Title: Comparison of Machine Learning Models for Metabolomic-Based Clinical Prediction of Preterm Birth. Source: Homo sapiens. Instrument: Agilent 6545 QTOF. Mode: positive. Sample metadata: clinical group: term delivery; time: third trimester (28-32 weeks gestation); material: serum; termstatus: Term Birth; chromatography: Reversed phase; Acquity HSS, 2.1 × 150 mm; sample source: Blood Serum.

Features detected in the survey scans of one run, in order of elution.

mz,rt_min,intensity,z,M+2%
382.224,14.07,6.3e2,-,-
591.458,14.07,5.0e2,-,-
553.338,14.07,4.9e2,-,-
274.273,14.07,4.7e2,-,-
640.550,14.08,2.0e3,1,16
541.383,14.08,1.5e3,1,-
639.456,14.08,1.2e3,-,-
563.364,14.08,6.4e2,-,-
199.169,14.08,5.6e2,-,-
181.159,14.08,4.7e2,-,-
180.138,14.13,5.5e2,-,-
460.268,14.14,4.9e2,-,-
105.953,14.21,6.5e2,-,-
619.489,14.34,1.0e3,1,-
436.341,14.39,8.8e2,-,-
413.266,14.41,2.2e3,1,-
414.326,14.43,4.7e2,-,-
121.966,14.44,5.6e2,-,-
393.297,14.46,1.5e3,1,-
146.980,14.49,3.1e3,-,-
629.233,14.55,9.8e2,1,-
299.139,14.56,1.1e3,-,-
584.261,14.56,9.7e2,-,-
284.115,14.56,8.1e2,-,-
581.238,14.56,5.1e2,-,-
607.251,14.57,7.1e2,-,-
283.108,14.57,7.1e2,-,-
641.471,14.57,4.5e2,-,-
641.188,14.58,5.3e2,-,-
617.473,14.68,5.6e2,-,-
675.409,14.70,5.2e2,-,-
135.926,14.72,6.9e2,-,-
79.997,14.72,5.8e2,-,-
100.956,14.73,2.4e3,-,-
126.967,14.73,7.8e2,-,-
657.424,14.73,5.1e2,-,-
125.972,14.73,4.8e2,-,-
75.945,14.74,3.0e3,-,-
245.880,14.74,1.3e3,-,-
101.964,14.74,1.1e3,-,-
286.906,14.74,8.6e2,-,-
84.945,14.74,7.6e2,-,-
93.956,14.74,7.5e2,-,-
174.956,14.75,7.7e2,-,-
243.884,14.75,3.2e3,-,-
117.959,14.75,2.3e3,-,-
69.994,14.75,2.0e3,-,-
141.983,14.75,1.3e3,-,-
142.991,14.75,1.2e3,-,-
117.979,14.75,8.6e2,-,-
187.983,14.75,5.6e2,-,-
176.953,14.75,5.6e2,-,-
114.956,14.76,2.3e3,-,-
203.971,14.76,1.9e3,-,-
78.999,14.76,1.5e3,-,-
160.949,14.76,1.3e3,-,-
92.006,14.76,1.1e3,-,-
111.020,14.76,1.0e3,-,-
147.952,14.76,5.4e2,-,-
252.973,14.76,5.1e2,-,-
112.018,14.76,4.9e2,-,-
284.910,14.76,2.3e3,-,-
91.008,14.76,1.9e3,-,-
118.967,14.76,1.6e3,-,-
92.503,14.76,1.2e3,-,-
133.930,14.76,1.0e3,-,-
116.952,14.76,8.5e2,-,-
102.955,14.76,6.2e2,-,-
188.979,14.77,8.2e2,-,-
244.885,14.77,5.1e2,-,-
77.940,14.78,1.1e3,-,-
70.991,14.78,8.1e2,-,-
753.352,14.81,5.7e2,-,-
263.237,14.82,1.6e3,1,-
253.252,14.82,1.6e3,-,-
597.508,14.83,1.9e3,1,-
245.226,14.88,4.7e2,-,-
651.424,14.93,4.8e2,-,-
186.981,15.05,2.7e3,-,-
98.961,15.05,2.1e3,-,-
116.972,15.05,1.9e3,-,-
145.955,15.05,1.8e3,-,-
90.507,15.05,1.7e3,-,-
140.995,15.05,1.3e3,-,-
75.945,15.05,8.0e2,-,-
365.135,15.06,5.1e2,-,-
